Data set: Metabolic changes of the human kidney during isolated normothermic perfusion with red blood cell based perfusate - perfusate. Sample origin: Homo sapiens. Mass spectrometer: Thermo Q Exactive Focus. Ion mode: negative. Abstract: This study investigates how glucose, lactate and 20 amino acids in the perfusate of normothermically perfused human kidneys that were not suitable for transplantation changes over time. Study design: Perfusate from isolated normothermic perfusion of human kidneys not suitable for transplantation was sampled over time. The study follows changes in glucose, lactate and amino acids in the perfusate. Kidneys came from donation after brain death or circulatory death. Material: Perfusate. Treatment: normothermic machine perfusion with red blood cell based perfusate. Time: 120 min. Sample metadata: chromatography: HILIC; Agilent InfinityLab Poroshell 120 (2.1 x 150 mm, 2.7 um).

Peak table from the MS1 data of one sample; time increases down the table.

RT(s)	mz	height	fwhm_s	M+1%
1038	175.017	1.4e5	2	-
1038	76.970	5.8e4	6	-
1039	119.070	4.8e4	3	-
1040	119.001	5.2e4	4	-
1040	174.894	1.4e5	11	-
1041	174.893	1.1e5	2	-
1042	78.958	1.3e5	5	-
1042	118.999	4.8e4	9	-
1042	175.005	3.2e4	16	-
1044	175.018	1.4e5	9	-
1044	119.069	5.1e4	9	-
1045	174.899	4.8e4	9	-
1046	136.991	6.6e4	159	-
1048	125.900	3.5e4	13	-
1050	76.970	7.3e4	15	-
1051	78.958	1.4e5	9	-
1052	174.893	9.7e4	1	-
1052	118.999	3.8e4	3	-
1053	119.071	4.6e4	6	-
1053	348.104	1.1e5	40	-
1054	174.895	1.4e5	11	-
1054	119.000	5.2e4	7	-
1054	159.078	3.1e4	3	-
1055	119.069	5.0e4	3	-
1056	125.900	3.6e4	13	-
1057	76.970	6.0e4	6	-
1057	78.958	1.3e5	4	-
1059	78.958	1.4e5	8	-
1060	119.070	5.4e4	5	-
1060	115.007	2.0e5	9	6
1060	76.970	7.1e4	8	-
1061	175.021	9.6e4	2	-
1061	119.000	5.0e4	2	-
1063	174.893	1.2e5	3	-
1063	78.959	8.6e4	6	-
1065	119.001	4.8e4	3	-
1066	175.015	6.4e4	3	-
1067	185.118	3.0e4	183	-
1068	175.018	1.4e5	19	-
1068	76.970	6.7e4	4	-
1068	78.958	1.3e5	1	-
1069	125.900	3.5e4	6	-
1069	118.999	4.9e4	6	-
1071	136.991	6.6e4	46	-
1072	175.021	9.2e4	2	-
1072	125.900	3.7e4	8	-
1073	119.069	5.7e4	14	-
1075	76.970	6.6e4	7	-
1078	156.894	3.0e4	10	-
1079	175.016	7.2e4	1	-
1079	76.970	6.6e4	2	-
1080	119.000	5.5e4	11	-
1080	174.895	1.4e5	10	-
1082	125.900	3.4e4	4	-
1082	174.892	7.7e4	2	-
1082	131.083	3.1e4	59	-
1083	111.009	6.0e4	79	-
1083	125.900	3.5e4	4	-
1083	78.958	1.5e5	11	-
1085	143.071	7.7e4	388	-
1086	174.892	6.6e4	2	-
1086	119.069	5.6e4	12	-
1086	125.900	3.1e4	5	-
1087	76.970	6.9e4	11	-
1087	119.001	5.0e4	4	-
1088	129.019	2.3e5	86	-
1088	78.958	1.2e5	12	-
1089	174.893	1.2e5	3	-
1089	234.975	8.4e4	313	-
1090	175.018	1.3e5	6	-
1090	174.899	4.5e4	19	-
1091	221.066	7.6e4	1	-
1091	174.894	1.2e5	2	-
1092	131.071	5.7e4	409	-
1092	120.035	1.6e5	430	-
1092	76.970	6.0e4	2	-
1093	78.958	1.3e5	11	-
1094	122.025	3.7e4	54	-
1094	88.988	1.2e5	90	-
1095	76.970	6.9e4	4	-
1095	125.900	3.3e4	9	-
1096	175.019	1.2e5	9	-
1096	174.892	7.2e4	4	-
1097	174.896	1.2e5	5	-
1097	276.880	7.9e4	349	-
1098	78.958	1.3e5	9	-
1098	119.070	5.2e4	6	-
1099	171.103	1.5e5	582	-
1099	174.893	9.1e4	3	-
1099	119.069	5.6e4	5	-
1101	76.970	6.8e4	11	-
1101	434.833	3.6e4	117	-
1102	174.895	1.1e5	5	-
1102	119.000	5.0e4	7	-
1103	105.019	1.4e5	296	-
1104	168.980	1.6e5	338	-
1105	174.893	9.1e4	3	-
1105	125.900	3.5e4	8	-
1106	119.001	5.0e4	7	-
1106	151.061	4.6e4	260	-
